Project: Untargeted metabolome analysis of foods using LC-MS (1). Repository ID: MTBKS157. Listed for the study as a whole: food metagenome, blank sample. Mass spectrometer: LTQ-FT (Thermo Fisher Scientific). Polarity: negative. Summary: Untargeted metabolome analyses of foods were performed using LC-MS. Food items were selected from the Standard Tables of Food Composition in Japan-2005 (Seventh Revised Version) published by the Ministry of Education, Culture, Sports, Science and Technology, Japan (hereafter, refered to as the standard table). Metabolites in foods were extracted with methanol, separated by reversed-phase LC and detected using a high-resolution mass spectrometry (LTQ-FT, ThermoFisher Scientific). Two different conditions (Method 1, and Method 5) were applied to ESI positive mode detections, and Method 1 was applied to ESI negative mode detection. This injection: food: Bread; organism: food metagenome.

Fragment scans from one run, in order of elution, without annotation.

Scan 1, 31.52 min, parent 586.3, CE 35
454.3 / 5%, 470.3 / 34%, 471.4 / 100%
472.5 / 23%, 568.2 / 4%, 569.3 / 10%

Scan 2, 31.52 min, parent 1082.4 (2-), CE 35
1032.5 / 6%, 1033.7 / 12%, 1041.6 / 9%
1047.7 / 4%, 1048.7 / 13%, 1049.7 / 10%
1050.7 / 25%, 1056.9 / 7%, 1065.8 / 18%
1993.4 / 100%

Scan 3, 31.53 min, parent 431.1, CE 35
160.9 / 10%, 179.3 / 5%, 192.0 / 9%
231.1 / 6%, 250.9 / 15%, 252.1 / 17%
278.1 / 7%, 305.2 / 89%, 306.1 / 100%
315.2 / 11%, 324.1 / 8%, 342.6 / 12%
344.1 / 6%, 385.9 / 12%, 387.5 / 14%
396.3 / 12%, 402.1 / 90%, 414.2 / 65%

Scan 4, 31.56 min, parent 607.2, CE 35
323.1 / 6%, 365.0 / 6%, 445.2 / 5%
463.2 / 100%, 505.2 / 24%, 544.9 / 7%
588.1 / 14%, 589.3 / 6%

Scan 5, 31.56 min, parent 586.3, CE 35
453.4 / 4%, 470.3 / 30%, 471.4 / 100%
472.4 / 20%, 568.2 / 5%, 569.3 / 10%

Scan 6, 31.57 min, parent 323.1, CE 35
95.1 / 18%, 101.0 / 63%, 112.9 / 46%
119.0 / 35%, 119.9 / 16%, 143.1 / 70%
158.8 / 30%, 180.0 / 27%, 205.0 / 31%
234.3 / 45%, 250.2 / 18%, 278.0 / 55%
280.1 / 70%, 280.8 / 20%, 282.3 / 27%
287.9 / 100%, 306.2 / 15%, 307.1 / 37%

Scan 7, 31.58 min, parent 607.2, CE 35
322.9 / 9%, 408.4 / 4%, 463.3 / 100%
464.2 / 33%, 505.1 / 20%, 506.4 / 9%
545.2 / 14%, 562.1 / 5%, 564.4 / 7%
589.4 / 8%, 590.4 / 6%

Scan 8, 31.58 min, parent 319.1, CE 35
100.9 / 9%, 113.0 / 9%, 125.0 / 30%
125.9 / 4%, 142.0 / 6%, 156.9 / 100%
163.0 / 4%, 169.0 / 5%, 199.0 / 10%
211.1 / 84%, 259.2 / 4%, 261.0 / 6%
273.1 / 5%, 275.3 / 20%, 283.1 / 14%
287.3 / 38%, 301.1 / 20%

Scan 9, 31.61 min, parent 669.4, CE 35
370.3 / 29%, 512.5 / 7%, 537.5 / 7%
554.4 / 100%, 627.5 / 9%, 651.3 / 34%
652.4 / 28%

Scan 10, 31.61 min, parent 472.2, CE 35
300.2 / 43%, 343.1 / 26%, 357.3 / 7%
385.4 / 6%, 404.3 / 100%, 411.3 / 7%
428.5 / 9%, 429.3 / 11%, 454.1 / 14%

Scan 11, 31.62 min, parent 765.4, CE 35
544.4 / 5%, 574.4 / 13%, 592.4 / 42%
618.5 / 10%, 636.5 / 49%, 721.4 / 100%
733.3 / 8%, 740.7 / 5%, 743.7 / 6%
747.3 / 15%, 756.0 / 8%

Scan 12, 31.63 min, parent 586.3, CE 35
454.4 / 6%, 470.3 / 32%, 471.4 / 100%
472.5 / 25%, 568.5 / 6%, 569.4 / 10%

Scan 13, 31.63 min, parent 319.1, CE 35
100.9 / 14%, 124.8 / 10%, 143.1 / 5%
157.1 / 100%, 161.2 / 5%, 169.2 / 5%
198.8 / 4%, 211.0 / 100%, 247.1 / 6%
274.9 / 5%, 283.0 / 6%, 284.0 / 6%
287.2 / 38%, 301.3 / 4%

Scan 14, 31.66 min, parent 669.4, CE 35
352.4 / 6%, 370.3 / 20%, 512.5 / 7%
536.4 / 4%, 537.5 / 7%, 554.5 / 100%
627.6 / 15%, 651.4 / 40%, 652.5 / 28%

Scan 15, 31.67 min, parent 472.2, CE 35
300.2 / 42%, 343.1 / 22%, 385.3 / 6%
404.3 / 100%, 411.3 / 6%, 429.2 / 12%
454.2 / 22%

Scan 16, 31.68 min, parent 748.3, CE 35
471.4 / 9%, 542.8 / 4%, 543.5 / 6%
569.1 / 5%, 586.4 / 100%, 628.4 / 6%
633.4 / 4%, 658.4 / 38%, 730.5 / 11%
733.1 / 7%

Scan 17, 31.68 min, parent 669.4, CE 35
370.3 / 22%, 371.3 / 13%, 512.6 / 6%
513.6 / 6%, 536.4 / 10%, 537.2 / 7%
554.4 / 100%, 555.5 / 80%, 626.6 / 5%
627.5 / 11%, 628.4 / 9%, 651.5 / 42%
652.4 / 59%, 653.6 / 31%

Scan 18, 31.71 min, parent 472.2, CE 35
300.1 / 44%, 343.1 / 24%, 385.2 / 7%
404.2 / 100%, 411.3 / 10%, 429.3 / 21%
454.2 / 19%

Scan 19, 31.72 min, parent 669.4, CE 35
352.3 / 6%, 370.4 / 19%, 512.4 / 6%
536.4 / 8%, 537.5 / 8%, 554.5 / 100%
627.5 / 24%, 647.1 / 4%, 651.4 / 34%
652.4 / 24%

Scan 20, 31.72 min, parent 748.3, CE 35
470.6 / 5%, 471.4 / 11%, 543.4 / 11%
569.4 / 5%, 586.4 / 100%, 628.4 / 4%
633.4 / 4%, 640.4 / 5%, 658.3 / 37%
688.5 / 7%, 730.4 / 10%

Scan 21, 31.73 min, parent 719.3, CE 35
557.4 / 9%, 575.3 / 100%, 617.2 / 35%
657.1 / 16%, 682.6 / 4%, 687.4 / 4%
700.1 / 5%, 711.2 / 5%

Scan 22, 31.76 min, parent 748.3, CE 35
471.4 / 13%, 543.4 / 8%, 569.2 / 8%
586.4 / 100%, 658.3 / 39%, 688.5 / 4%
730.4 / 8%

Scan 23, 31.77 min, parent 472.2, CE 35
300.1 / 24%, 301.3 / 31%, 343.1 / 11%
344.1 / 20%, 386.2 / 8%, 404.2 / 23%
405.2 / 100%, 412.3 / 11%, 429.5 / 8%
430.3 / 19%, 454.7 / 12%, 455.3 / 21%

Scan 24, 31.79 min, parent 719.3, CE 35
397.3 / 5%, 557.4 / 7%, 575.4 / 100%
617.3 / 52%, 657.4 / 18%, 659.4 / 7%
673.2 / 9%, 674.2 / 6%, 677.4 / 5%
682.6 / 8%, 696.6 / 7%, 700.5 / 8%

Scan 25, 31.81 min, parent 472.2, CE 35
300.2 / 34%, 301.1 / 39%, 343.1 / 20%
344.1 / 23%, 386.3 / 12%, 404.3 / 51%
405.2 / 100%, 411.2 / 9%, 412.3 / 13%
429.2 / 10%, 430.2 / 23%, 454.2 / 6%
455.3 / 23%

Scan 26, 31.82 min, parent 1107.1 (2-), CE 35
976.7 / 23%, 980.3 / 18%, 1004.4 / 25%
1025.3 / 81%, 1026.1 / 15%, 1034.4 / 17%
1035.1 / 10%, 1043.0 / 27%, 1049.6 / 12%
1059.0 / 15%, 1068.7 / 10%, 1076.4 / 15%
1077.1 / 31%, 1077.7 / 62%, 1086.3 / 36%
1089.3 / 100%, 1090.2 / 54%, 1596.3 / 11%

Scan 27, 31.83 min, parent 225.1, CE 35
179.0 / 100%, 180.9 / 5%, 207.1 / 16%

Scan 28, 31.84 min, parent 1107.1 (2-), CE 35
582.6 / 5%, 1004.3 / 8%, 1025.3 / 22%
1042.5 / 5%, 1049.6 / 8%, 1077.2 / 30%
1085.9 / 5%, 1086.5 / 8%, 1089.2 / 31%
1090.1 / 7%, 1956.7 / 100%

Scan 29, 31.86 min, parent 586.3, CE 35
356.3 / 4%, 454.4 / 8%, 470.4 / 46%
471.4 / 100%, 568.3 / 5%, 569.4 / 8%

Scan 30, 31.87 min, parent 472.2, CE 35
300.2 / 37%, 301.1 / 34%, 343.1 / 26%
344.1 / 19%, 385.2 / 6%, 386.3 / 11%
387.3 / 4%, 404.3 / 78%, 405.3 / 100%
411.2 / 4%, 412.2 / 7%, 429.2 / 13%
430.3 / 22%, 454.2 / 13%, 455.2 / 35%

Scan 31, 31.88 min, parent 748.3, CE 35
472.4 / 9%, 543.6 / 4%, 544.4 / 12%
569.2 / 4%, 570.4 / 10%, 586.3 / 29%
587.4 / 100%, 626.1 / 6%, 629.4 / 7%
634.5 / 8%, 658.8 / 19%, 659.4 / 38%
705.3 / 6%, 731.5 / 13%

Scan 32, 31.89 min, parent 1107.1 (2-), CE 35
582.5 / 10%, 955.6 / 11%, 977.2 / 10%
980.3 / 11%, 1004.1 / 20%, 1025.1 / 45%
1025.9 / 28%, 1043.1 / 23%, 1049.8 / 18%
1058.6 / 23%, 1068.0 / 34%, 1076.1 / 30%
1077.2 / 100%, 1078.1 / 27%, 1086.5 / 13%
1089.4 / 93%, 1090.3 / 73%, 1595.8 / 19%

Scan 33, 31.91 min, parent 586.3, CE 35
452.4 / 6%, 454.3 / 4%, 470.3 / 41%
471.3 / 100%, 568.2 / 5%, 569.3 / 7%

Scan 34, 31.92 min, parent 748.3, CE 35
471.4 / 11%, 472.4 / 13%, 543.5 / 9%
544.4 / 11%, 569.3 / 12%, 570.3 / 8%
586.4 / 50%, 587.4 / 100%, 616.4 / 4%
629.2 / 14%, 633.1 / 7%, 634.4 / 8%
641.3 / 4%, 658.4 / 21%, 659.4 / 51%
731.4 / 17%

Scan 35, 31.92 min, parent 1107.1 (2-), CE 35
899.2 / 16%, 929.7 / 13%, 976.8 / 28%
980.7 / 22%, 999.5 / 15%, 1004.8 / 24%
1025.3 / 57%, 1026.1 / 38%, 1058.3 / 14%
1076.3 / 13%, 1077.3 / 100%, 1078.1 / 18%
1086.1 / 17%, 1089.0 / 22%, 1089.8 / 92%
1090.6 / 13%, 1760.1 / 14%, 1915.4 / 20%

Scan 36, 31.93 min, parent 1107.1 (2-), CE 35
977.2 / 14%, 1004.3 / 18%, 1025.4 / 98%
1042.7 / 10%, 1050.0 / 30%, 1050.7 / 10%
1052.2 / 9%, 1053.2 / 17%, 1058.2 / 14%
1068.4 / 28%, 1070.1 / 10%, 1076.1 / 14%
1077.3 / 80%, 1080.1 / 9%, 1086.1 / 12%
1089.4 / 100%, 1090.2 / 27%, 1595.9 / 16%

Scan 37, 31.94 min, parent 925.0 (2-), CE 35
679.4 / 18%, 697.4 / 32%, 746.5 / 15%
794.8 / 19%, 858.6 / 29%, 867.8 / 100%
868.6 / 46%, 907.6 / 82%, 908.5 / 21%
909.9 / 20%, 916.0 / 29%, 916.7 / 15%
1134.6 / 42%, 1135.8 / 22%, 1492.8 / 23%
1589.8 / 88%, 1590.8 / 71%, 1591.8 / 27%

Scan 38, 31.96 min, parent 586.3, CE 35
356.2 / 7%, 452.4 / 6%, 453.2 / 6%
454.4 / 4%, 470.3 / 41%, 471.3 / 100%
542.4 / 7%, 568.3 / 4%, 569.3 / 11%

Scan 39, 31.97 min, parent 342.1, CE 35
134.0 / 27%, 296.0 / 100%

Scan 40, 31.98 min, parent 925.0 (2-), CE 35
679.4 / 10%, 697.4 / 16%, 746.5 / 8%
750.2 / 9%, 794.8 / 10%, 799.1 / 30%
808.6 / 11%, 847.4 / 19%, 848.1 / 8%
856.7 / 10%, 867.8 / 100%, 907.1 / 25%
907.8 / 38%, 916.6 / 15%, 1134.6 / 39%
1493.0 / 13%, 1589.7 / 80%, 1590.8 / 53%

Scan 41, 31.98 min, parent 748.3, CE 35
471.4 / 7%, 472.4 / 13%, 544.3 / 6%
570.4 / 5%, 586.4 / 60%, 587.3 / 100%
629.3 / 10%, 634.5 / 5%, 658.5 / 18%
659.4 / 33%, 680.4 / 4%, 730.5 / 6%
731.4 / 15%

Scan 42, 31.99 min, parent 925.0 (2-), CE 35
679.2 / 13%, 697.4 / 30%, 794.5 / 19%
795.2 / 15%, 799.3 / 31%, 808.0 / 14%
867.8 / 100%, 868.6 / 22%, 894.9 / 16%
907.3 / 34%, 907.9 / 23%, 916.1 / 37%
1134.5 / 24%, 1135.5 / 12%, 1492.8 / 16%
1589.7 / 70%, 1590.7 / 59%, 1591.7 / 21%

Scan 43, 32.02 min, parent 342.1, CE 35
134.0 / 33%, 295.4 / 17%, 296.1 / 100%
324.2 / 5%

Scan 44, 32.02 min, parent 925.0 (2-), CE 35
679.1 / 11%, 697.4 / 13%, 746.2 / 12%
750.5 / 12%, 794.5 / 32%, 795.3 / 13%
799.2 / 27%, 808.6 / 11%, 856.7 / 22%
867.8 / 100%, 907.3 / 20%, 908.1 / 41%
916.2 / 39%, 1134.6 / 23%, 1135.6 / 17%
1589.6 / 65%, 1590.8 / 50%, 1591.9 / 24%

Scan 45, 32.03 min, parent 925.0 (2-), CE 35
679.2 / 14%, 697.4 / 16%, 746.5 / 11%
794.9 / 21%, 799.0 / 12%, 808.4 / 11%
847.5 / 9%, 856.6 / 22%, 859.0 / 17%
867.7 / 100%, 872.8 / 11%, 906.7 / 14%
907.6 / 56%, 916.2 / 13%, 1134.6 / 21%
1135.8 / 12%, 1589.7 / 67%, 1590.9 / 35%

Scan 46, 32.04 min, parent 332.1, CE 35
166.0 / 14%, 185.1 / 27%, 188.9 / 8%
196.2 / 30%, 216.9 / 21%, 234.3 / 24%
242.7 / 14%, 245.0 / 17%, 250.1 / 13%
270.3 / 9%, 277.7 / 26%, 286.0 / 14%
287.3 / 20%, 288.2 / 74%, 289.0 / 13%
295.9 / 27%, 313.4 / 16%, 314.3 / 100%

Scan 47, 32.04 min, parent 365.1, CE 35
173.1 / 8%, 191.1 / 17%, 265.0 / 100%
275.0 / 19%, 305.0 / 5%, 347.1 / 5%

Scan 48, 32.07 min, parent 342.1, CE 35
134.0 / 35%, 295.5 / 16%, 296.1 / 100%

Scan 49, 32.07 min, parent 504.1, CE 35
161.9 / 100%, 178.9 / 6%, 179.9 / 10%
221.1 / 6%, 234.3 / 6%, 274.9 / 5%
323.2 / 7%, 342.1 / 9%, 348.1 / 5%
366.0 / 5%, 389.3 / 11%, 426.2 / 12%
428.6 / 7%, 458.5 / 21%, 459.5 / 5%
468.0 / 5%, 486.3 / 50%, 487.1 / 5%

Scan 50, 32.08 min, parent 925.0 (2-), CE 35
697.5 / 19%, 746.3 / 19%, 794.9 / 24%
799.6 / 15%, 804.7 / 11%, 857.0 / 9%
867.5 / 82%, 868.1 / 43%, 882.8 / 9%
902.8 / 9%, 906.6 / 10%, 907.7 / 51%
908.7 / 8%, 916.0 / 14%, 1134.6 / 25%
1135.6 / 14%, 1589.7 / 100%, 1590.9 / 65%

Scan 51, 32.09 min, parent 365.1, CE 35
173.0 / 7%, 191.0 / 15%, 203.1 / 6%
265.1 / 100%, 275.0 / 7%, 317.1 / 5%
347.0 / 5%

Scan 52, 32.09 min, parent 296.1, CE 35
134.0 / 100%, 250.1 / 4%, 268.0 / 4%
278.0 / 19%

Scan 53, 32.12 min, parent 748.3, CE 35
471.3 / 15%, 569.4 / 7%, 586.3 / 100%
628.3 / 16%, 633.3 / 7%, 640.5 / 5%
658.4 / 48%, 688.4 / 5%, 712.4 / 5%
730.4 / 13%

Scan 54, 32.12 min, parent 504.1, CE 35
162.0 / 100%, 179.4 / 6%, 294.0 / 6%
306.3 / 6%, 322.9 / 10%, 324.4 / 4%
366.2 / 4%, 378.0 / 5%, 396.2 / 6%
414.4 / 7%, 426.1 / 12%, 457.6 / 22%
460.6 / 9%, 467.7 / 4%, 473.9 / 7%
478.0 / 4%, 486.2 / 46%

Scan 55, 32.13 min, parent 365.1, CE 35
172.9 / 6%, 191.0 / 18%, 265.1 / 100%
275.1 / 9%, 317.2 / 4%, 346.9 / 6%

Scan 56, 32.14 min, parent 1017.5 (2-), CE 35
781.5 / 15%, 782.6 / 6%, 913.5 / 6%
964.6 / 8%, 975.6 / 7%, 977.5 / 12%
978.1 / 26%, 986.7 / 100%, 987.8 / 6%
993.4 / 25%, 994.6 / 9%, 995.7 / 47%
999.8 / 39%, 1000.6 / 7%, 1120.6 / 6%
1953.4 / 41%, 1971.0 / 6%, 1996.0 / 7%

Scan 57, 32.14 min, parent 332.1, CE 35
132.0 / 22%, 141.4 / 35%, 187.2 / 27%
204.4 / 41%, 230.2 / 21%, 257.0 / 65%
273.4 / 26%, 274.9 / 42%, 286.1 / 32%
287.0 / 25%, 288.7 / 100%, 290.2 / 80%
294.0 / 48%, 295.9 / 58%, 297.3 / 21%
302.3 / 25%, 314.0 / 84%, 315.2 / 38%

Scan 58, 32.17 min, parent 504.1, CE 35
162.0 / 100%, 180.1 / 6%, 221.0 / 11%
330.9 / 5%, 341.9 / 5%, 366.1 / 10%
378.2 / 20%, 396.2 / 5%, 426.2 / 15%
429.8 / 5%, 443.4 / 11%, 457.0 / 4%
458.4 / 9%, 460.1 / 6%, 468.2 / 11%
486.2 / 55%

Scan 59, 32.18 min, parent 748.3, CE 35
470.4 / 5%, 471.4 / 14%, 543.3 / 8%
585.8 / 5%, 586.5 / 100%, 628.4 / 18%
633.4 / 4%, 658.4 / 39%, 688.2 / 4%
730.2 / 25%

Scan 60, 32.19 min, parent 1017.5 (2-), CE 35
781.6 / 16%, 851.0 / 4%, 878.3 / 6%
949.6 / 5%, 955.7 / 5%, 964.7 / 11%
973.5 / 8%, 977.7 / 30%, 986.6 / 100%
993.5 / 27%, 995.7 / 24%, 999.2 / 19%
999.8 / 26%, 1023.3 / 7%, 1120.5 / 5%
